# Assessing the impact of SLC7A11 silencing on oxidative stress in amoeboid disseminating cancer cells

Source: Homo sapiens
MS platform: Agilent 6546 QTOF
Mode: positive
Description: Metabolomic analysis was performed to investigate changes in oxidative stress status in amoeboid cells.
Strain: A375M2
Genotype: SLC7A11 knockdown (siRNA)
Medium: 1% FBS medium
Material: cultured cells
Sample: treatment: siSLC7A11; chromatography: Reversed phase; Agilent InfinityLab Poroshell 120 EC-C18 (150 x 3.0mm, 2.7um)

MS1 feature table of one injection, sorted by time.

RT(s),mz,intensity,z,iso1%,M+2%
745,1140.357,1.7e4,3,108,-
745,930.030,1.7e4,-,-,-
745,852.279,1.7e4,-,-,-
745,1485.320,1.7e4,-,-,-
745,1039.933,1.7e4,2,69,-
745,1304.648,1.6e4,-,-,-
745,1459.915,1.5e4,-,-,-
745,945.479,1.5e4,-,-,-
745,1135.476,1.5e4,-,-,-
745,945.754,1.5e4,-,-,-
745,1302.653,1.5e4,-,-,-
745,1302.280,1.4e4,2,86,-
745,1321.897,1.4e4,-,-,-
745,1027.025,1.4e4,-,-,-
745,1282.528,1.3e4,2,121,-
745,854.027,1.3e4,-,-,-
745,947.483,1.3e4,-,-,-
745,1175.131,1.2e4,-,-,-
745,1143.134,1.2e4,3,112,-
745,1321.771,1.2e4,-,-,-
745,1044.112,1.2e4,2,117,-
745,1162.139,1.1e4,1,61,-
745,947.752,1.1e4,-,-,-
745,949.110,1.1e4,-,-,-
745,854.276,1.1e4,-,-,-
745,1321.910,1.1e4,-,-,-
745,1059.821,1.1e4,-,-,-
745,949.204,1.1e4,-,-,-
745,1026.420,1.1e4,2,146,-
745,1277.295,1.1e4,-,-,-
745,1046.015,1.1e4,2,82,-
745,933.204,1.0e4,-,-,-
745,930.209,1.0e4,-,-,-
745,1488.753,1.0e4,-,-,-
745,1490.885,1.0e4,-,-,-
745,1174.912,1.0e4,3,130,-
745,1485.895,1.0e4,-,-,-
745,1179.466,1.0e4,-,-,-
745,1463.601,1.0e4,-,-,-
745,1143.147,1.0e4,3,134,-
745,1042.024,1.0e4,2,137,-
745,1326.889,9.6e3,-,-,-
745,1046.320,9.6e3,-,-,-
745,1326.647,9.5e3,2,90,-
745,1181.793,9.5e3,-,-,-
745,1488.469,9.4e3,-,-,-
745,1321.653,9.3e3,2,114,-
745,1278.099,9.2e3,-,-,-
745,1162.360,8.9e3,3,109,-
745,1485.022,8.7e3,1,81,-
745,929.211,8.6e3,-,-,-
745,949.023,8.3e3,-,-,-
745,1179.355,8.3e3,-,-,-
745,1179.906,8.2e3,-,-,-
745,1145.691,8.1e3,-,-,-
745,1145.920,8.1e3,-,-,-
745,1324.645,7.8e3,-,-,-
745,935.027,7.8e3,-,-,-
745,1028.926,7.7e3,-,-,-
746,1155.361,2.6e4,-,-,-
746,931.666,2.6e4,-,-,-
746,1277.410,2.6e4,1,126,-
746,1299.657,2.4e4,2,115,-
746,1459.893,1.9e4,1,67,-
746,1280.541,1.9e4,2,84,-
746,1140.925,1.8e4,-,-,-
746,1485.603,1.8e4,-,-,-
746,1042.427,1.7e4,-,-,-
746,1158.252,1.6e4,-,-,-
746,945.843,1.6e4,-,-,-
746,1299.528,1.6e4,2,183,-
746,1300.407,1.6e4,-,-,-
746,322.176,1.6e4,-,-,-
746,1485.474,1.6e4,-,-,-
746,1283.022,1.6e4,2,81,-
746,1159.912,1.5e4,-,-,-
746,1159.574,1.5e4,1,77,-
746,1485.183,1.5e4,-,-,-
746,1039.826,1.5e4,2,146,-
746,1040.424,1.4e4,-,-,-
746,1302.777,1.4e4,-,-,-
746,1304.404,1.4e4,2,98,-
746,1282.408,1.3e4,2,93,-
746,1044.022,1.3e4,-,-,-
746,932.029,1.3e4,1,86,-
746,1026.528,1.2e4,2,119,-
746,1305.141,1.2e4,-,-,-
746,854.189,1.2e4,-,-,-
746,1028.622,1.2e4,2,80,-
746,852.530,1.1e4,-,-,-
746,1304.665,1.1e4,2,99,-
746,933.116,1.1e4,-,-,-
746,945.930,1.1e4,-,-,-
746,852.028,1.0e4,3,196,-
746,1040.521,1.0e4,-,-,-
746,1029.229,9.9e3,-,-,-
746,1307.529,9.8e3,2,99,-
746,1283.520,9.7e3,-,-,-
746,1280.159,9.5e3,2,228,-
746,1277.956,9.5e3,-,-,-
